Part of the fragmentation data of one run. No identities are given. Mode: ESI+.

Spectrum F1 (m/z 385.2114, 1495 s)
Masse 369.3121 Int. 9
Masse 368.1064 Int. 15
Masse 358.9260 Int. 3
Masse 350.2468 Int. 100
Masse 345.2435 Int. 2
Masse 344.1106 Int. 2
Masse 342.2342 Int. 8
Masse 340.1833 Int. 6
Masse 327.2163 Int. 4
Masse 226.0357 Int. 4

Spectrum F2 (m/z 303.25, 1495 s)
Masse 286.1684 Int. 11
Masse 285.2269 Int. 100
Masse 275.0660 Int. 4
Masse 271.1058 Int. 3
Masse 267.0922 Int. 3
Masse 260.1171 Int. 3
Masse 257.1459 Int. 5
Masse 243.0914 Int. 5
Masse 235.1350 Int. 2

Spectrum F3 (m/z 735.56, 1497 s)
Masse 726.9197 Int. 38
Masse 716.9935 Int. 99
Masse 691.0935 Int. 100
Masse 677.0995 Int. 33
Masse 675.0999 Int. 32
Masse 673.3115 Int. 26
Masse 655.7717 Int. 40
Masse 629.3090 Int. 24
Masse 544.0856 Int. 25
Masse 511.1012 Int. 45
Masse 483.2224 Int. 31
Masse 477.0961 Int. 20
Masse 322.1576 Int. 33
Masse 286.2953 Int. 50

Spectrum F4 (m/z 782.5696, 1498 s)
Masse 764.0898 Int. 71
Masse 752.7756 Int. 50
Masse 749.2252 Int. 66
Masse 739.0693 Int. 100
Masse 710.6494 Int. 53
Masse 645.5932 Int. 34
Masse 642.0571 Int. 38
Masse 583.5720 Int. 46
Masse 560.5530 Int. 39
Masse 423.0652 Int. 46
Masse 416.1525 Int. 45
Masse 385.2989 Int. 41
Masse 353.1507 Int. 42
Masse 334.0860 Int. 39

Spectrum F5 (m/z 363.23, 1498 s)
Masse 348.1041 Int. 5
Masse 345.0726 Int. 100
Masse 322.1328 Int. 4
Masse 317.1516 Int. 6
Masse 309.2408 Int. 69
Masse 305.1925 Int. 4
Masse 304.1939 Int. 4
Masse 291.1024 Int. 11
Masse 249.2286 Int. 4
Masse 236.1812 Int. 5
Masse 235.1522 Int. 8
Masse 221.2198 Int. 5
Masse 195.0997 Int. 5
Masse 137.0943 Int. 4

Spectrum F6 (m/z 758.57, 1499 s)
Masse 749.2615 Int. 48
Masse 741.3235 Int. 52
Masse 740.2482 Int. 67
Masse 701.3278 Int. 84
Masse 697.7013 Int. 88
Masse 697.1697 Int. 65
Masse 687.1879 Int. 85
Masse 666.2455 Int. 48
Masse 654.1461 Int. 52
Masse 646.2226 Int. 70
Masse 631.0652 Int. 59
Masse 406.2225 Int. 100
Masse 383.3315 Int. 70
Masse 371.9848 Int. 56

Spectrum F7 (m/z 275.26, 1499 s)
Masse 260.2415 Int. 7
Masse 258.0624 Int. 18
Masse 257.0625 Int. 100
Masse 247.1489 Int. 8
Masse 245.2408 Int. 11
Masse 239.1190 Int. 8
Masse 234.0273 Int. 7
Masse 233.0106 Int. 6
Masse 231.0751 Int. 12
Masse 229.1631 Int. 18
Masse 216.1659 Int. 9
Masse 215.0637 Int. 7
Masse 202.1028 Int. 9
Masse 151.0483 Int. 6

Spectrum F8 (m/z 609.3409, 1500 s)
Masse 594.9692 Int. 27
Masse 592.2451 Int. 44
Masse 591.1425 Int. 100
Masse 577.3375 Int. 13
Masse 574.7474 Int. 13
Masse 573.1353 Int. 30
Masse 565.5027 Int. 19
Masse 564.8438 Int. 26
Masse 511.2649 Int. 17
Masse 432.3163 Int. 13
Masse 417.0781 Int. 23
Masse 391.4157 Int. 13
Masse 373.2059 Int. 18
Masse 364.4003 Int. 13

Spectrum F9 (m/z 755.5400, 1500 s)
Masse 738.0314 Int. 4
Masse 736.6115 Int. 4
Masse 720.5042 Int. 3
Masse 718.9801 Int. 3
Masse 709.2939 Int. 4
Masse 696.3171 Int. 100
Masse 695.3734 Int. 20
Masse 628.5769 Int. 3
Masse 573.7564 Int. 5
Masse 572.4001 Int. 20
Masse 571.3871 Int. 6
Masse 550.2232 Int. 3
Masse 522.3962 Int. 3
Masse 497.2223 Int. 5

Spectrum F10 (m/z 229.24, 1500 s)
Masse 212.0804 Int. 47
Masse 211.0256 Int. 100
Masse 201.0363 Int. 22
Masse 187.1795 Int. 36
Masse 182.8959 Int. 11
Masse 170.0210 Int. 17
Masse 158.9284 Int. 15
Masse 145.1371 Int. 12
Masse 130.1534 Int. 14
Masse 116.0402 Int. 12
Masse 103.0331 Int. 16
Masse 101.9862 Int. 31
Masse 88.9332 Int. 14
Masse 87.9224 Int. 37

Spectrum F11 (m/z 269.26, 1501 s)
Masse 251.9556 Int. 27
Masse 251.1084 Int. 100
Masse 241.0887 Int. 19
Masse 227.1005 Int. 14
Masse 226.2240 Int. 12
Masse 225.1481 Int. 13
Masse 224.1435 Int. 14
Masse 223.1235 Int. 17
Masse 219.2200 Int. 11
Masse 213.1292 Int. 17
Masse 210.1785 Int. 7
Masse 194.8946 Int. 69
Masse 193.9936 Int. 8
Masse 167.0557 Int. 7

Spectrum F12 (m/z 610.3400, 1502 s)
Masse 608.7065 Int. 10
Masse 600.7325 Int. 64
Masse 593.0469 Int. 30
Masse 592.0783 Int. 100
Masse 564.2744 Int. 22
Masse 550.8735 Int. 12
Masse 530.0748 Int. 13
Masse 508.3160 Int. 10
Masse 498.1572 Int. 14
Masse 482.1212 Int. 13
Masse 454.2580 Int. 12
Masse 373.1797 Int. 43
Masse 351.2739 Int. 19
Masse 330.4031 Int. 15

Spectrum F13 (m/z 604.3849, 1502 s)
Masse 595.6752 Int. 7
Masse 586.6328 Int. 6
Masse 586.0378 Int. 30
Masse 545.5585 Int. 14
Masse 530.8023 Int. 43
Masse 475.4683 Int. 9
Masse 474.8481 Int. 100
Masse 443.1617 Int. 6
Masse 410.1765 Int. 6
Masse 408.4211 Int. 8
Masse 389.4608 Int. 9
Masse 263.1692 Int. 52
Masse 206.9821 Int. 48
Masse 177.2259 Int. 6

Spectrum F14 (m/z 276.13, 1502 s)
Masse 259.1039 Int. 13
Masse 258.0577 Int. 100
Masse 246.2392 Int. 9
Masse 233.8178 Int. 12
Masse 232.0392 Int. 8
Masse 231.2495 Int. 13
Masse 230.0936 Int. 9
Masse 219.2414 Int. 9
Masse 216.2073 Int. 9
Masse 207.0245 Int. 9
Masse 205.7907 Int. 9
Masse 202.0172 Int. 13
Masse 179.1182 Int. 9
Masse 176.0968 Int. 7

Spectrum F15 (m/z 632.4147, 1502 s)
Masse 615.1791 Int. 99
Masse 614.2304 Int. 32
Masse 613.6115 Int. 46
Masse 604.3359 Int. 41
Masse 597.3373 Int. 71
Masse 589.0660 Int. 30
Masse 535.3730 Int. 38
Masse 501.1996 Int. 29
Masse 474.6597 Int. 71
Masse 438.0127 Int. 37
Masse 396.8037 Int. 26
Masse 334.2507 Int. 27
Masse 263.1415 Int. 83
Masse 207.0627 Int. 100

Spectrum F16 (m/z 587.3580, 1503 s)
Masse 569.4368 Int. 16
Masse 568.8571 Int. 100
Masse 559.4357 Int. 26
Masse 543.1882 Int. 27
Masse 541.1991 Int. 17
Masse 528.2474 Int. 24
Masse 519.4247 Int. 21
Masse 506.3899 Int. 21
Masse 505.2253 Int. 20
Masse 499.2852 Int. 20
Masse 480.3159 Int. 16
Masse 395.1845 Int. 22
Masse 343.0806 Int. 35
Masse 312.2424 Int. 17

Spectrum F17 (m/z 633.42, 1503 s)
Masse 616.3084 Int. 53
Masse 615.3284 Int. 35
Masse 614.7565 Int. 100
Masse 605.3892 Int. 42
Masse 589.2758 Int. 29
Masse 588.7178 Int. 23
Masse 587.2213 Int. 19
Masse 575.2150 Int. 27
Masse 573.4080 Int. 19
Masse 553.2026 Int. 29
Masse 520.0150 Int. 21
Masse 429.0163 Int. 19
Masse 398.1611 Int. 23
Masse 277.2381 Int. 21

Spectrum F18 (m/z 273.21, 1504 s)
Masse 259.1195 Int. 14
Masse 256.0621 Int. 14
Masse 255.0036 Int. 35
Masse 245.2163 Int. 9
Masse 241.0392 Int. 100
Masse 231.1850 Int. 13
Masse 229.1096 Int. 6
Masse 227.1119 Int. 6
Masse 216.9046 Int. 13
Masse 214.1646 Int. 12
Masse 213.0639 Int. 7
Masse 199.0869 Int. 44
Masse 185.0605 Int. 4
Masse 150.0049 Int. 5

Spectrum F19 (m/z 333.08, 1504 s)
Masse 315.2116 Int. 100
Masse 314.1523 Int. 21
Masse 305.0595 Int. 32
Masse 297.1745 Int. 26
Masse 290.3540 Int. 10
Masse 289.1217 Int. 12
Masse 288.0869 Int. 20
Masse 286.9128 Int. 13
Masse 275.0979 Int. 18
Masse 273.2242 Int. 13
Masse 271.1016 Int. 15
Masse 259.0860 Int. 11
Masse 251.1240 Int. 11
Masse 205.0430 Int. 11

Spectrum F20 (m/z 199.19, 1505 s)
Masse 184.1400 Int. 14
Masse 182.1229 Int. 26
Masse 180.9918 Int. 100
Masse 170.9281 Int. 19
Masse 163.1419 Int. 11
Masse 139.1342 Int. 22
Masse 122.0294 Int. 21
Masse 111.0753 Int. 16
Masse 100.0367 Int. 16
Masse 97.9623 Int. 42
Masse 97.0812 Int. 22
Masse 94.9889 Int. 13
Masse 82.9439 Int. 31
Masse 80.9469 Int. 15

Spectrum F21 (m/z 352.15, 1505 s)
Masse 335.0861 Int. 18
Masse 334.1203 Int. 100
Masse 333.0981 Int. 54
Masse 323.9745 Int. 9
Masse 319.2984 Int. 10
Masse 310.2832 Int. 16
Masse 309.2814 Int. 49
Masse 308.2809 Int. 19
Masse 306.1381 Int. 17
Masse 294.3079 Int. 13
Masse 293.2479 Int. 26
Masse 290.2196 Int. 9
Masse 236.2202 Int. 9
Masse 222.0690 Int. 26

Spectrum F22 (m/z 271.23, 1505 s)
Masse 257.0758 Int. 7
Masse 254.0796 Int. 15
Masse 253.0995 Int. 100
Masse 244.2006 Int. 8
Masse 243.1775 Int. 22
Masse 239.0943 Int. 44
Masse 235.0196 Int. 13
Masse 230.1629 Int. 13
Masse 229.1157 Int. 6
Masse 227.0885 Int. 24
Masse 224.9956 Int. 34
Masse 217.1546 Int. 6
Masse 197.1994 Int. 9
Masse 195.9984 Int. 7

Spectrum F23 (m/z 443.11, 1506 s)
Masse 426.0482 Int. 17
Masse 425.0735 Int. 100
Masse 424.2858 Int. 49
Masse 407.1740 Int. 17
Masse 398.9897 Int. 27
Masse 397.1890 Int. 18
Masse 382.1068 Int. 16
Masse 343.1397 Int. 18
Masse 330.1430 Int. 16
Masse 315.1454 Int. 59
Masse 297.0266 Int. 22
Masse 279.0515 Int. 26
Masse 255.1115 Int. 74
Masse 227.2677 Int. 25

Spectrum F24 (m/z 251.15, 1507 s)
Masse 234.0924 Int. 13
Masse 233.0822 Int. 100
Masse 223.1326 Int. 27
Masse 216.9934 Int. 9
Masse 215.2450 Int. 10
Masse 209.0463 Int. 11
Masse 205.1006 Int. 90
Masse 199.1532 Int. 11
Masse 195.0270 Int. 10
Masse 190.9797 Int. 65
Masse 181.1366 Int. 8
Masse 178.9909 Int. 16
Masse 177.0945 Int. 10
Masse 163.0675 Int. 28

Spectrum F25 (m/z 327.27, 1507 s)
Masse 310.1839 Int. 11
Masse 309.1751 Int. 100
Masse 300.2348 Int. 7
Masse 299.2161 Int. 14
Masse 291.1543 Int. 10
Masse 283.9260 Int. 6
Masse 281.2257 Int. 8
Masse 271.0692 Int. 7
Masse 267.2003 Int. 6
Masse 263.1411 Int. 5
Masse 245.0663 Int. 5
Masse 215.1534 Int. 5
Masse 213.1857 Int. 4
Masse 142.9950 Int. 5

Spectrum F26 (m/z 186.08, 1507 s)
Masse 168.0473 Int. 100
Masse 144.0505 Int. 34
Masse 140.0335 Int. 6
Masse 138.0334 Int. 14
Masse 127.1097 Int. 3
Masse 125.9954 Int. 24
Masse 96.0083 Int. 2

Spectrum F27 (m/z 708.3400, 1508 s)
Masse 704.3483 Int. 33
Masse 691.3083 Int. 33
Masse 690.6266 Int. 31
Masse 677.5304 Int. 27
Masse 672.1375 Int. 43
Masse 664.0854 Int. 77
Masse 662.1487 Int. 39
Masse 650.3439 Int. 28
Masse 640.5089 Int. 91
Masse 603.1611 Int. 26
Masse 589.0703 Int. 32
Masse 569.2534 Int. 44
Masse 514.3115 Int. 100
Masse 376.3431 Int. 25

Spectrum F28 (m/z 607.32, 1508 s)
Masse 597.6097 Int. 48
Masse 590.1718 Int. 67
Masse 589.3223 Int. 100
Masse 588.6482 Int. 40
Masse 565.0694 Int. 29
Masse 563.2071 Int. 37
Masse 561.0601 Int. 30
Masse 551.4938 Int. 32
Masse 549.2831 Int. 39
Masse 506.7788 Int. 30
Masse 489.2054 Int. 37
Masse 463.4008 Int. 32
Masse 391.9384 Int. 32
Masse 389.2180 Int. 30

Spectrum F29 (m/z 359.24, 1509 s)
Masse 342.2841 Int. 36
Masse 341.0778 Int. 100
Masse 340.2388 Int. 13
Masse 332.0659 Int. 14
Masse 331.0999 Int. 20
Masse 317.1976 Int. 15
Masse 316.1024 Int. 16
Masse 314.1847 Int. 10
Masse 313.2458 Int. 18
Masse 303.0554 Int. 9
Masse 299.3195 Int. 10
Masse 296.2274 Int. 10
Masse 278.2240 Int. 10
Masse 274.0176 Int. 11

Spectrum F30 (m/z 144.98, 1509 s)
Masse 126.9967 Int. 100
Masse 116.8806 Int. 16
Masse 114.9856 Int. 17
Masse 114.0394 Int. 2
Masse 103.0049 Int. 40
Masse 101.9713 Int. 11
Masse 100.0689 Int. 7
Masse 96.9874 Int. 26
Masse 86.0097 Int. 18
Masse 84.9523 Int. 49
Masse 73.8740 Int. 3
Masse 72.8770 Int. 10
Masse 72.0814 Int. 9
Masse 59.9437 Int. 4

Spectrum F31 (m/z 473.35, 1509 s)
Masse 456.1302 Int. 13
Masse 455.1735 Int. 42
Masse 454.3532 Int. 7
Masse 445.2190 Int. 6
Masse 441.3339 Int. 8
Masse 437.0255 Int. 7
Masse 431.1602 Int. 100
Masse 429.1780 Int. 26
Masse 427.2460 Int. 8
Masse 415.0168 Int. 11
Masse 413.3065 Int. 63
Masse 411.2196 Int. 6
Masse 371.2803 Int. 6
Masse 345.9412 Int. 6

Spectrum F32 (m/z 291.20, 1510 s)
Masse 275.1691 Int. 2
Masse 274.0899 Int. 8
Masse 273.1288 Int. 31
Masse 263.2162 Int. 7
Masse 259.1279 Int. 55
Masse 255.1171 Int. 3
Masse 249.1893 Int. 5
Masse 246.1016 Int. 4
Masse 245.1706 Int. 11
Masse 243.2155 Int. 3
Masse 235.0435 Int. 100
Masse 231.2654 Int. 4
Masse 222.9790 Int. 3
Masse 203.1293 Int. 3

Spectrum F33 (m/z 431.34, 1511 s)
Masse 414.4846 Int. 4
Masse 413.2023 Int. 100
Masse 403.1773 Int. 7
Masse 395.1458 Int. 5
Masse 389.1760 Int. 4
Masse 387.1889 Int. 9
Masse 385.1823 Int. 4
Masse 373.1799 Int. 3
Masse 371.3499 Int. 14
Masse 369.0591 Int. 5
Masse 367.1067 Int. 4
Masse 362.7270 Int. 5
Masse 360.2079 Int. 5
Masse 268.8481 Int. 3

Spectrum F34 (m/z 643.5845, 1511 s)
Masse 626.1438 Int. 15
Masse 625.3797 Int. 100
Masse 614.1708 Int. 22
Masse 600.3156 Int. 16
Masse 599.2658 Int. 15
Masse 582.1342 Int. 17
Masse 571.4505 Int. 19
Masse 507.3582 Int. 30
Masse 496.2416 Int. 29
Masse 481.7295 Int. 19
Masse 407.9396 Int. 20
Masse 407.0438 Int. 18
Masse 368.0969 Int. 25
Masse 337.0610 Int. 23

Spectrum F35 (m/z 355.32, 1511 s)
Masse 338.2169 Int. 20
Masse 337.1937 Int. 64
Masse 332.1270 Int. 29
Masse 327.1435 Int. 12
Masse 323.2593 Int. 9
Masse 314.1797 Int. 100
Masse 313.1909 Int. 32
Masse 311.2146 Int. 8
Masse 309.1399 Int. 9
Masse 297.0313 Int. 8
Masse 296.0474 Int. 21
Masse 295.2362 Int. 9
Masse 283.2451 Int. 8
Masse 257.2058 Int. 8

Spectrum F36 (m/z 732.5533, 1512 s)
Masse 714.3568 Int. 100
Masse 701.0000 Int. 33
Masse 696.0226 Int. 36
Masse 687.9667 Int. 37
Masse 687.0585 Int. 55
Masse 678.6281 Int. 79
Masse 676.2435 Int. 37
Masse 675.2574 Int. 56
Masse 671.4878 Int. 53
Masse 558.2242 Int. 69
Masse 504.4083 Int. 34
Masse 496.2710 Int. 94
Masse 479.0741 Int. 38
Masse 478.2635 Int. 44

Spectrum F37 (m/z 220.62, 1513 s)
Masse 204.1001 Int. 43
Masse 203.0893 Int. 100
Masse 201.9873 Int. 87
Masse 193.0730 Int. 21
Masse 192.1322 Int. 13
Masse 179.0439 Int. 38
Masse 178.0649 Int. 45
Masse 177.0463 Int. 11
Masse 175.1376 Int. 10
Masse 174.0316 Int. 8
Masse 162.0491 Int. 21
Masse 161.0486 Int. 13
Masse 137.1678 Int. 9
Masse 106.0252 Int. 10

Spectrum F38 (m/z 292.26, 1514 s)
Masse 275.2707 Int. 13
Masse 274.0895 Int. 24
Masse 264.0672 Int. 11
Masse 263.3112 Int. 4
Masse 261.2271 Int. 3
Masse 260.2481 Int. 4
Masse 256.2198 Int. 4
Masse 250.2213 Int. 5
Masse 249.0365 Int. 4
Masse 246.0858 Int. 7
Masse 236.1030 Int. 4
Masse 235.1817 Int. 3
Masse 219.1416 Int. 100
Masse 204.1515 Int. 4

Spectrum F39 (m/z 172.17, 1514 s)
Masse 157.1098 Int. 3
Masse 154.9975 Int. 3
Masse 154.0685 Int. 12
Masse 130.9567 Int. 5
Masse 130.0593 Int. 100
Masse 126.9940 Int. 2
Masse 126.0427 Int. 4
Masse 116.0425 Int. 37
Masse 113.0075 Int. 4
Masse 111.9728 Int. 4
Masse 89.9432 Int. 7
Masse 88.9702 Int. 13
Masse 59.9414 Int. 2

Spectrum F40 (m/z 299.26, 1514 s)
Masse 282.0607 Int. 13
Masse 281.0828 Int. 100
Masse 271.2496 Int. 11
Masse 270.3330 Int. 5
Masse 262.9633 Int. 6
Masse 257.2249 Int. 11
Masse 255.2257 Int. 7
Masse 253.0039 Int. 7
Masse 243.0375 Int. 5
Masse 241.1245 Int. 4
Masse 240.1077 Int. 16
Masse 238.9415 Int. 5
Masse 162.0892 Int. 4
Masse 122.1332 Int. 5

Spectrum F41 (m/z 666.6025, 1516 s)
Masse 649.5096 Int. 100
Masse 648.2054 Int. 75
Masse 639.3884 Int. 23
Masse 637.5175 Int. 23
Masse 622.3307 Int. 14
Masse 620.6337 Int. 14
Masse 576.4634 Int. 18
Masse 537.0494 Int. 14
Masse 493.4731 Int. 15
Masse 445.2574 Int. 24
Masse 384.4082 Int. 20
Masse 378.3626 Int. 19
Masse 361.4388 Int. 15
Masse 343.3225 Int. 13

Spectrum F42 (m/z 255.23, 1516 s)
Masse 240.0670 Int. 12
Masse 237.9744 Int. 18
Masse 237.0811 Int. 100
Masse 228.0596 Int. 8
Masse 227.0251 Int. 23
Masse 225.2275 Int. 8
Masse 219.1005 Int. 36
Masse 213.1581 Int. 24
Masse 211.0111 Int. 7
Masse 210.2209 Int. 9
Masse 209.0831 Int. 25
Masse 199.1195 Int. 9
Masse 195.1535 Int. 12
Masse 171.1921 Int. 13

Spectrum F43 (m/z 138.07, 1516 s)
Masse 120.9617 Int. 11
Masse 119.9912 Int. 14
Masse 117.9452 Int. 4
Masse 110.9864 Int. 8
Masse 110.0737 Int. 38
Masse 108.9590 Int. 10
Masse 96.9547 Int. 56
Masse 95.9213 Int. 100
Masse 94.9746 Int. 3
Masse 68.8818 Int. 12

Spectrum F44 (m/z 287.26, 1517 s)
Masse 270.0789 Int. 28
Masse 269.1136 Int. 100
Masse 260.1885 Int. 9
Masse 259.0039 Int. 15
Masse 244.9892 Int. 28
Masse 242.9888 Int. 15
Masse 242.2428 Int. 11
Masse 241.1212 Int. 21
Masse 229.0833 Int. 13
Masse 228.2213 Int. 15
Masse 226.8204 Int. 13
Masse 215.0585 Int. 8
Masse 213.0772 Int. 16
Masse 177.1503 Int. 10

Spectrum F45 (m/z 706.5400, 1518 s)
Masse 688.8875 Int. 36
Masse 688.1006 Int. 100
Masse 684.1441 Int. 30
Masse 678.1791 Int. 27
Masse 670.1059 Int. 77
Masse 669.4708 Int. 31
Masse 665.6281 Int. 28
Masse 663.3414 Int. 23
Masse 660.1536 Int. 23
Masse 642.1419 Int. 46
Masse 634.4416 Int. 22
Masse 606.0584 Int. 22
Masse 421.4246 Int. 25
Masse 281.2495 Int. 59

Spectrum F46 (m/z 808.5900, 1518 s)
Masse 790.3526 Int. 92
Masse 780.3871 Int. 97
Masse 772.9841 Int. 52
Masse 745.0681 Int. 39
Masse 688.4127 Int. 41
Masse 622.7616 Int. 47
Masse 620.0868 Int. 66
Masse 472.2650 Int. 73
Masse 461.3152 Int. 61
Masse 456.0626 Int. 49
Masse 432.2925 Int. 50
Masse 427.2706 Int. 55
Masse 374.3739 Int. 76
Masse 358.1963 Int. 100

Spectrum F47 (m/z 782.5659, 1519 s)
Masse 746.7656 Int. 50
Masse 738.6462 Int. 63
Masse 735.6711 Int. 37
Masse 649.0359 Int. 36
Masse 646.2766 Int. 62
Masse 640.0061 Int. 100
Masse 595.0728 Int. 74
Masse 587.8853 Int. 45
Masse 509.9911 Int. 39
Masse 474.2201 Int. 41
Masse 468.1633 Int. 42
Masse 467.1160 Int. 37
Masse 400.0762 Int. 41
Masse 395.0585 Int. 42

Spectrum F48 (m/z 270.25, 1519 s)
Masse 253.1705 Int. 10
Masse 252.0875 Int. 25
Masse 242.2595 Int. 7
Masse 238.1767 Int. 100
Masse 237.1326 Int. 4
Masse 227.1354 Int. 4
Masse 226.1003 Int. 6
Masse 225.0151 Int. 4
Masse 224.0148 Int. 10
Masse 220.1848 Int. 35
Masse 219.2595 Int. 4
Masse 200.1601 Int. 6
Masse 199.1422 Int. 4
Masse 196.0808 Int. 12

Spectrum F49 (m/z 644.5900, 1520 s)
Masse 627.2213 Int. 73
Masse 626.2578 Int. 100
Masse 608.1861 Int. 27
Masse 601.3842 Int. 34
Masse 599.2469 Int. 38
Masse 587.0985 Int. 22
Masse 586.4072 Int. 23
Masse 516.9912 Int. 18
Masse 475.1775 Int. 23
Masse 464.6714 Int. 16
Masse 459.4701 Int. 18
Masse 365.0809 Int. 23
Masse 348.9916 Int. 13
Masse 259.1279 Int. 16

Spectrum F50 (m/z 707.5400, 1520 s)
Masse 690.4583 Int. 81
Masse 689.4303 Int. 43
Masse 688.8246 Int. 62
Masse 679.2590 Int. 40
Masse 671.1838 Int. 100
Masse 663.4767 Int. 58
Masse 627.1683 Int. 98
Masse 579.4830 Int. 33
Masse 534.8330 Int. 39
Masse 443.2326 Int. 34
Masse 419.3972 Int. 32
Masse 377.4225 Int. 55
Masse 359.2576 Int. 33
Masse 350.2089 Int. 50

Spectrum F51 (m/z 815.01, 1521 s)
Masse 796.8900 Int. 23
Masse 796.3526 Int. 58
Masse 756.6834 Int. 29
Masse 756.1688 Int. 15
Masse 754.6639 Int. 37
Masse 754.1608 Int. 100
Masse 712.4960 Int. 10
Masse 633.1498 Int. 15
Masse 622.2538 Int. 9
Masse 485.1152 Int. 9
Masse 474.2267 Int. 11
Masse 470.9092 Int. 19
Masse 417.3712 Int. 11
Masse 386.7452 Int. 11

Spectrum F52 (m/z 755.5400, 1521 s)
Masse 738.3543 Int. 10
Masse 737.1135 Int. 25
Masse 721.0599 Int. 4
Masse 719.6071 Int. 4
Masse 713.6279 Int. 5
Masse 697.4145 Int. 3
Masse 696.3569 Int. 100
Masse 638.5974 Int. 4
Masse 572.3140 Int. 19
Masse 516.9057 Int. 4
Masse 512.5507 Int. 3
Masse 499.3846 Int. 3
Masse 472.1858 Int. 3
Masse 389.1988 Int. 3

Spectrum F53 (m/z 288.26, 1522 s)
Masse 271.0760 Int. 18
Masse 270.1177 Int. 100
Masse 260.1860 Int. 25
Masse 259.3056 Int. 9
Masse 252.0626 Int. 20
Masse 246.0617 Int. 13
Masse 244.1930 Int. 16
Masse 243.0167 Int. 12
Masse 242.2132 Int. 19
Masse 230.1483 Int. 11
Masse 229.0829 Int. 14
Masse 228.1619 Int. 19
Masse 217.1192 Int. 17
Masse 176.0245 Int. 10

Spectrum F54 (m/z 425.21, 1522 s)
Masse 407.7359 Int. 3
Masse 407.0859 Int. 21
Masse 406.2327 Int. 4
Masse 397.2767 Int. 3
Masse 381.2893 Int. 5
Masse 379.0449 Int. 2
Masse 369.1028 Int. 4
Masse 367.2999 Int. 3
Masse 366.1258 Int. 14
Masse 365.1927 Int. 100
Masse 342.8591 Int. 2
Masse 339.3156 Int. 2
Masse 281.2096 Int. 3
Masse 212.1837 Int. 3

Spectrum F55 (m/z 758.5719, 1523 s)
Masse 741.1649 Int. 100
Masse 740.2960 Int. 81
Masse 730.4059 Int. 27
Masse 727.0724 Int. 34
Masse 722.2213 Int. 40
Masse 715.7232 Int. 32
Masse 715.0312 Int. 27
Masse 714.1129 Int. 54
Masse 639.5632 Int. 26
Masse 627.9938 Int. 33
Masse 563.4971 Int. 41
Masse 495.2541 Int. 31
Masse 492.0174 Int. 77
Masse 339.4045 Int. 27

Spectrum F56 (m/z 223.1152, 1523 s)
Masse 206.0617 Int. 9
Masse 205.0833 Int. 100
Masse 204.1391 Int. 12
Masse 202.0065 Int. 7
Masse 195.1593 Int. 11
Masse 181.8395 Int. 7
Masse 181.1615 Int. 10
Masse 178.0417 Int. 8
Masse 177.0191 Int. 63
Masse 165.0325 Int. 9
Masse 164.0404 Int. 11
Masse 163.0266 Int. 90
Masse 151.1602 Int. 7
Masse 149.1365 Int. 8

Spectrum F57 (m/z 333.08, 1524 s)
Masse 316.0545 Int. 12
Masse 315.1270 Int. 100
Masse 314.1635 Int. 34
Masse 305.1554 Int. 20
Masse 297.3201 Int. 7
Masse 296.0985 Int. 7
Masse 288.8873 Int. 9
Masse 288.1271 Int. 9
Masse 287.2036 Int. 16
Masse 276.2502 Int. 7
Masse 273.1703 Int. 15
Masse 272.2863 Int. 8
Masse 271.1751 Int. 12
Masse 250.0835 Int. 10

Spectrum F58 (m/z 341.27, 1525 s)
Masse 327.3762 Int. 11
Masse 326.2098 Int. 9
Masse 324.0526 Int. 23
Masse 323.1368 Int. 100
Masse 314.2177 Int. 16
Masse 313.2554 Int. 23
Masse 309.0900 Int. 10
Masse 305.3239 Int. 8
Masse 299.2152 Int. 9
Masse 295.1244 Int. 15
Masse 287.0896 Int. 11
Masse 285.0645 Int. 9
Masse 282.1063 Int. 8
Masse 281.1954 Int. 11

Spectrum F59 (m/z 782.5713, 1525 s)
Masse 782.5772 Int. 73
Masse 765.0578 Int. 85
Masse 753.1192 Int. 45
Masse 709.6288 Int. 91
Masse 707.7573 Int. 83
Masse 703.3437 Int. 83
Masse 701.5845 Int. 53
Masse 683.3199 Int. 100
Masse 555.3652 Int. 62
Masse 510.9573 Int. 77
Masse 502.5416 Int. 87
Masse 464.3477 Int. 67
Masse 378.9255 Int. 65
Masse 335.1531 Int. 72

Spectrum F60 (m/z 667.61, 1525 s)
Masse 650.2200 Int. 59
Masse 649.1940 Int. 100
Masse 621.2188 Int. 35
Masse 612.5067 Int. 21
Masse 605.8970 Int. 24
Masse 599.2354 Int. 22
Masse 566.4905 Int. 24
Masse 556.7587 Int. 24
Masse 539.1635 Int. 20
Masse 497.6718 Int. 20
Masse 463.9091 Int. 19
Masse 445.3397 Int. 24
Masse 389.2219 Int. 35
Masse 345.2238 Int. 20

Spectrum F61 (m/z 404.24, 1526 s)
Masse 393.6849 Int. 8
Masse 387.2137 Int. 27
Masse 386.1329 Int. 68
Masse 367.9615 Int. 6
Masse 362.1647 Int. 14
Masse 360.2585 Int. 18
Masse 358.9563 Int. 12
Masse 344.2943 Int. 15
Masse 343.3253 Int. 9
Masse 330.0150 Int. 100
Masse 328.9772 Int. 39
Masse 304.2426 Int. 6
Masse 274.0133 Int. 11
Masse 273.0005 Int. 6

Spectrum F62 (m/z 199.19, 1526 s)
Masse 185.0691 Int. 11
Masse 181.0064 Int. 100
Masse 167.1281 Int. 23
Masse 157.0457 Int. 39
Masse 129.0275 Int. 11
Masse 125.0131 Int. 15
Masse 122.0747 Int. 12
Masse 120.9484 Int. 11
Masse 111.0562 Int. 21
Masse 96.8724 Int. 16
Masse 83.9373 Int. 15
Masse 82.9182 Int. 47
Masse 81.9110 Int. 13
Masse 80.9230 Int. 31

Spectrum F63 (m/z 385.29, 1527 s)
Masse 376.0503 Int. 12
Masse 368.2439 Int. 46
Masse 367.1029 Int. 100
Masse 357.2379 Int. 20
Masse 349.3364 Int. 49
Masse 343.0490 Int. 29
Masse 341.0993 Int. 33
Masse 339.2053 Int. 13
Masse 327.0319 Int. 15
Masse 326.2401 Int. 22
Masse 325.0199 Int. 22
Masse 313.3672 Int. 16
Masse 279.1875 Int. 17
Masse 217.0630 Int. 15

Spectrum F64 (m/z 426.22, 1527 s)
Masse 409.1339 Int. 4
Masse 408.0327 Int. 14
Masse 407.3842 Int. 3
Masse 399.1132 Int. 3
Masse 385.1009 Int. 4
Masse 384.0460 Int. 4
Masse 383.1944 Int. 6
Masse 382.3279 Int. 4
Masse 381.0877 Int. 7
Masse 380.1347 Int. 3
Masse 369.1942 Int. 7
Masse 366.1409 Int. 48
Masse 365.1970 Int. 100
Masse 281.0788 Int. 9

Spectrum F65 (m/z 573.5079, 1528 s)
Masse 557.5068 Int. 15
Masse 556.4100 Int. 20
Masse 555.8274 Int. 19
Masse 555.1251 Int. 100
Masse 537.3626 Int. 18
Masse 529.2228 Int. 57
Masse 527.1588 Int. 34
Masse 513.3231 Int. 16
Masse 464.0874 Int. 15
Masse 436.0191 Int. 17
Masse 428.1817 Int. 21
Masse 412.8635 Int. 17
Masse 375.0338 Int. 18
Masse 219.2346 Int. 14

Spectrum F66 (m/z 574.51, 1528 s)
Masse 557.0759 Int. 91
Masse 556.3400 Int. 100
Masse 531.1256 Int. 26
Masse 530.0504 Int. 26
Masse 527.9323 Int. 28
Masse 515.3015 Int. 18
Masse 512.2542 Int. 44
Masse 495.6768 Int. 25
Masse 494.8890 Int. 26
Masse 446.9659 Int. 36
Masse 429.3236 Int. 20
Masse 403.3326 Int. 19
Masse 375.2859 Int. 22
Masse 329.3299 Int. 24

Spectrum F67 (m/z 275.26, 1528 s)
Masse 258.0324 Int. 38
Masse 257.1249 Int. 100
Masse 247.1783 Int. 18
Masse 245.1030 Int. 15
Masse 233.0980 Int. 31
Masse 232.0738 Int. 11
Masse 231.2359 Int. 13
Masse 230.0162 Int. 20
Masse 229.1085 Int. 29
Masse 217.1945 Int. 18
Masse 216.1239 Int. 24
Masse 215.1444 Int. 20
Masse 106.9325 Int. 93
Masse 88.9216 Int. 15

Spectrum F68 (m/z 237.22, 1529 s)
Masse 220.1140 Int. 4
Masse 219.1470 Int. 100
Masse 195.1733 Int. 4
Masse 177.0451 Int. 9
Masse 163.1429 Int. 7
Masse 151.0466 Int. 4
Masse 148.9921 Int. 12
Masse 139.0367 Int. 4
Masse 137.0069 Int. 8
Masse 135.1240 Int. 7
Masse 123.0931 Int. 7
Masse 120.9537 Int. 4
Masse 108.9764 Int. 5
Masse 95.0921 Int. 5

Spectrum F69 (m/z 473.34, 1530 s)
Masse 456.3329 Int. 8
Masse 455.1070 Int. 41
Masse 436.9746 Int. 7
Masse 431.2968 Int. 100
Masse 430.7587 Int. 10
Masse 430.0704 Int. 17
Masse 429.2054 Int. 7
Masse 427.2010 Int. 7
Masse 414.0305 Int. 5
Masse 413.1978 Int. 62
Masse 373.2156 Int. 5
Masse 371.3959 Int. 6
Masse 361.2697 Int. 5
Masse 344.9589 Int. 5

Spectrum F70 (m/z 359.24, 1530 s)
Masse 342.7802 Int. 9
Masse 342.1387 Int. 37
Masse 341.1017 Int. 100
Masse 330.9862 Int. 21
Masse 327.0161 Int. 20
Masse 323.1649 Int. 36
Masse 317.2769 Int. 12
Masse 316.1642 Int. 14
Masse 315.1425 Int. 16
Masse 313.1302 Int. 21
Masse 296.9734 Int. 11
Masse 278.9305 Int. 9
Masse 245.2837 Int. 8
Masse 204.9457 Int. 12

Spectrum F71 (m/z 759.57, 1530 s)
Masse 742.2279 Int. 31
Masse 741.0455 Int. 75
Masse 727.4301 Int. 36
Masse 720.7731 Int. 35
Masse 715.3035 Int. 60
Masse 701.0391 Int. 100
Masse 677.1815 Int. 38
Masse 674.1634 Int. 49
Masse 629.1304 Int. 38
Masse 463.4236 Int. 31
Masse 437.2787 Int. 43
Masse 423.1172 Int. 33
Masse 355.1004 Int. 40
Masse 257.1461 Int. 32

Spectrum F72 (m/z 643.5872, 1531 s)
Masse 626.3948 Int. 51
Masse 625.3563 Int. 100
Masse 620.1855 Int. 36
Masse 611.4498 Int. 46
Masse 607.0151 Int. 33
Masse 599.3211 Int. 46
Masse 596.9964 Int. 30
Masse 565.1833 Int. 27
Masse 557.2498 Int. 36
Masse 541.0933 Int. 30
Masse 389.2842 Int. 33
Masse 376.9229 Int. 31
Masse 365.2164 Int. 36
Masse 221.2804 Int. 28

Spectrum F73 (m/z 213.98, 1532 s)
Masse 197.0202 Int. 25
Masse 196.0122 Int. 79
Masse 195.1246 Int. 25
Masse 186.1582 Int. 24
Masse 181.2069 Int. 14
Masse 180.1115 Int. 9
Masse 172.8622 Int. 100
Masse 172.0010 Int. 16
Masse 171.0358 Int. 9
Masse 170.0864 Int. 9
Masse 158.0969 Int. 41
Masse 155.1081 Int. 8
Masse 110.0109 Int. 9
Masse 88.0004 Int. 13

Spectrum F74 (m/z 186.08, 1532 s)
Masse 171.1111 Int. 5
Masse 168.0212 Int. 100
Masse 159.1882 Int. 4
Masse 154.0301 Int. 7
Masse 144.0512 Int. 38
Masse 137.9753 Int. 12
Masse 130.0896 Int. 17
Masse 126.9455 Int. 5
Masse 125.9565 Int. 32
Masse 115.9395 Int. 9
Masse 113.9943 Int. 6
Masse 112.1153 Int. 5
Masse 98.0997 Int. 4
Masse 87.9193 Int. 5

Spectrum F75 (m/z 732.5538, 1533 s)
Masse 723.4574 Int. 36
Masse 714.9465 Int. 75
Masse 714.1348 Int. 68
Masse 710.4342 Int. 27
Masse 696.2036 Int. 23
Masse 568.4907 Int. 62
Masse 496.4477 Int. 100
Masse 482.4901 Int. 28
Masse 478.2950 Int. 25
Masse 476.4226 Int. 31
Masse 458.1245 Int. 23
Masse 407.1303 Int. 22
Masse 402.9606 Int. 23
Masse 386.0549 Int. 22

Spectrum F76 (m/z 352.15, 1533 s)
Masse 336.0822 Int. 12
Masse 335.1019 Int. 39
Masse 334.2352 Int. 100
Masse 333.2300 Int. 20
Masse 324.3137 Int. 16
Masse 315.8727 Int. 11
Masse 310.0857 Int. 13
Masse 309.3198 Int. 41
Masse 308.0069 Int. 19
Masse 306.1265 Int. 26
Masse 292.2533 Int. 21
Masse 281.2970 Int. 10
Masse 221.9523 Int. 27
Masse 157.1401 Int. 10

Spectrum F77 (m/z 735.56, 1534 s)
Masse 717.9279 Int. 54
Masse 717.1317 Int. 70
Masse 707.1894 Int. 69
Masse 700.0529 Int. 60
Masse 699.2407 Int. 49
Masse 691.3691 Int. 66
Masse 689.0806 Int. 57
Masse 545.2979 Int. 36
Masse 519.6531 Int. 100
Masse 447.6819 Int. 60
Masse 447.0995 Int. 46
Masse 387.2542 Int. 31
Masse 369.0660 Int. 39
Masse 299.2389 Int. 57

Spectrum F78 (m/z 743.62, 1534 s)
Masse 726.3375 Int. 51
Masse 725.5820 Int. 100
Masse 725.0555 Int. 37
Masse 707.0463 Int. 58
Masse 685.2319 Int. 24
Masse 681.8647 Int. 11
Masse 659.0605 Int. 12
Masse 654.2531 Int. 13
Masse 645.8654 Int. 22
Masse 637.8832 Int. 21
Masse 582.6863 Int. 23
Masse 414.1175 Int. 11
Masse 335.1606 Int. 12
Masse 257.2281 Int. 18

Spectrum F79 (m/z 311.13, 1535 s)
Masse 294.1873 Int. 14
Masse 293.1280 Int. 100
Masse 283.1162 Int. 16
Masse 269.1862 Int. 16
Masse 267.2895 Int. 23
Masse 266.2132 Int. 11
Masse 265.1087 Int. 17
Masse 253.0699 Int. 11
Masse 251.0571 Int. 15
Masse 242.9654 Int. 11
Masse 227.0929 Int. 14
Masse 226.2568 Int. 10
Masse 207.9894 Int. 12
Masse 149.1704 Int. 14

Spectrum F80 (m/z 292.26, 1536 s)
Masse 278.0543 Int. 2
Masse 275.0750 Int. 20
Masse 274.1229 Int. 26
Masse 265.2485 Int. 4
Masse 264.1058 Int. 9
Masse 260.1891 Int. 3
Masse 250.3091 Int. 4
Masse 248.2642 Int. 2
Masse 247.1076 Int. 3
Masse 246.1323 Int. 5
Masse 233.1434 Int. 7
Masse 219.0394 Int. 100
Masse 218.1822 Int. 2
Masse 196.9914 Int. 3

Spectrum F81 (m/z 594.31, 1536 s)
Masse 585.0245 Int. 26
Masse 576.9937 Int. 100
Masse 576.1959 Int. 47
Masse 562.2837 Int. 19
Masse 558.2673 Int. 20
Masse 557.1464 Int. 12
Masse 550.3914 Int. 17
Masse 547.8405 Int. 11
Masse 537.2792 Int. 10
Masse 535.1185 Int. 9
Masse 492.1740 Int. 11
Masse 363.3358 Int. 10
Masse 340.2328 Int. 13
Masse 313.1118 Int. 9

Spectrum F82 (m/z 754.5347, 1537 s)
Masse 737.0002 Int. 4
Masse 736.0939 Int. 12
Masse 719.7152 Int. 2
Masse 695.3508 Int. 100
Masse 687.0425 Int. 3
Masse 571.4688 Int. 21
Masse 543.2396 Int. 3
Masse 470.3678 Int. 2
Masse 332.0526 Int. 2
Masse 220.2013 Int. 2

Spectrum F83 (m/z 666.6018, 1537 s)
Masse 651.0620 Int. 36
Masse 648.5165 Int. 63
Masse 625.3323 Int. 40
Masse 621.1807 Int. 30
Masse 612.8095 Int. 41
Masse 599.2457 Int. 100
Masse 579.0801 Int. 34
Masse 546.7353 Int. 63
Masse 537.4226 Int. 31
Masse 476.2746 Int. 46
Masse 460.0676 Int. 37
Masse 450.5528 Int. 30
Masse 333.9161 Int. 30
Masse 322.3074 Int. 40

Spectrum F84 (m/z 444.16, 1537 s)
Masse 427.3027 Int. 55
Masse 426.2441 Int. 100
Masse 425.2373 Int. 61
Masse 407.2566 Int. 31
Masse 403.3247 Int. 16
Masse 402.7642 Int. 14
Masse 401.0800 Int. 31
Masse 400.2581 Int. 26
Masse 399.2475 Int. 67
Masse 398.1679 Int. 13
Masse 386.3175 Int. 14
Masse 384.1815 Int. 13
Masse 383.1618 Int. 18
Masse 379.0412 Int. 19

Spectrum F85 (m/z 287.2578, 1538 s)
Masse 270.0949 Int. 11
Masse 269.1599 Int. 33
Masse 259.1873 Int. 5
Masse 255.1252 Int. 100
Masse 245.1534 Int. 3
Masse 244.2607 Int. 4
Masse 243.0240 Int. 4
Masse 241.0411 Int. 4
Masse 237.0934 Int. 8
Masse 229.0594 Int. 3
Masse 227.2635 Int. 3
Masse 215.1567 Int. 4
Masse 199.2368 Int. 2
Masse 177.0387 Int. 2

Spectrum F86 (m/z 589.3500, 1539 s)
Masse 572.0004 Int. 27
Masse 571.1349 Int. 100
Masse 562.4286 Int. 17
Masse 559.9781 Int. 58
Masse 553.2783 Int. 33
Masse 547.0207 Int. 20
Masse 545.2819 Int. 28
Masse 543.2262 Int. 29
Masse 510.9661 Int. 16
Masse 510.1648 Int. 44
Masse 491.0783 Int. 20
Masse 458.9725 Int. 17
Masse 429.3017 Int. 18
Masse 415.4209 Int. 16

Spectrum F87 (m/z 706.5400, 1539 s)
Masse 689.3949 Int. 41
Masse 688.7878 Int. 48
Masse 688.1913 Int. 100
Masse 664.1027 Int. 58
Masse 663.2648 Int. 84
Masse 662.4191 Int. 93
Masse 658.4012 Int. 48
Masse 582.5768 Int. 26
Masse 418.1350 Int. 49
Masse 400.0000 Int. 32
Masse 376.9170 Int. 32
Masse 373.0620 Int. 22
Masse 329.3826 Int. 21
Masse 275.2521 Int. 23

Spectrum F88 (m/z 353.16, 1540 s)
Masse 336.0899 Int. 15
Masse 335.1303 Int. 100
Masse 334.1816 Int. 26
Masse 325.0594 Int. 9
Masse 324.2901 Int. 18
Masse 317.2019 Int. 18
Masse 312.0568 Int. 9
Masse 310.2393 Int. 10
Masse 309.0814 Int. 12
Masse 308.1956 Int. 14
Masse 292.2090 Int. 8
Masse 291.1625 Int. 9
Masse 279.1980 Int. 12
Masse 222.2408 Int. 9

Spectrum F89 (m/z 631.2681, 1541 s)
Masse 613.6908 Int. 4
Masse 613.0578 Int. 13
Masse 603.2959 Int. 8
Masse 587.8601 Int. 8
Masse 585.3912 Int. 5
Masse 569.1952 Int. 6
Masse 551.0366 Int. 5
Masse 549.2096 Int. 6
Masse 503.4323 Int. 5
Masse 502.8912 Int. 4
Masse 462.9325 Int. 10
Masse 344.2549 Int. 4
Masse 343.1465 Int. 100
Masse 311.2372 Int. 20

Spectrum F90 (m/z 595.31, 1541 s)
Masse 577.8763 Int. 54
Masse 577.1609 Int. 100
Masse 568.1245 Int. 27
Masse 559.2488 Int. 15
Masse 537.2899 Int. 20
Masse 515.4036 Int. 17
Masse 495.2205 Int. 14
Masse 469.2929 Int. 15
Masse 438.1567 Int. 15
Masse 413.2004 Int. 14
Masse 349.0135 Int. 22
Masse 311.1994 Int. 20
Masse 285.3524 Int. 20
Masse 255.1625 Int. 14

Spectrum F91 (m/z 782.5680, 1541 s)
Masse 765.0045 Int. 41
Masse 724.1990 Int. 44
Masse 722.2635 Int. 67
Masse 690.1753 Int. 39
Masse 648.2206 Int. 51
Masse 594.1337 Int. 55
Masse 546.4886 Int. 47
Masse 516.4766 Int. 73
Masse 494.5883 Int. 39
Masse 493.9966 Int. 100
Masse 478.4777 Int. 41
Masse 461.2654 Int. 37
Masse 425.2785 Int. 38
Masse 303.1224 Int. 41

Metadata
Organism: Ircinia campana
Mass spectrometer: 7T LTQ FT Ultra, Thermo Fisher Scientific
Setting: near-shore hard bottom reef
Treatment: exhalent seawater
Method: reverse phase LC, positive ESI, FT-ICR
Material: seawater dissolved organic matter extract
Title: MetaboLights MTBLS281 - GNPS Sponge exhalent seawater contains a unique chemical profile of dissolved organic matter
Accession: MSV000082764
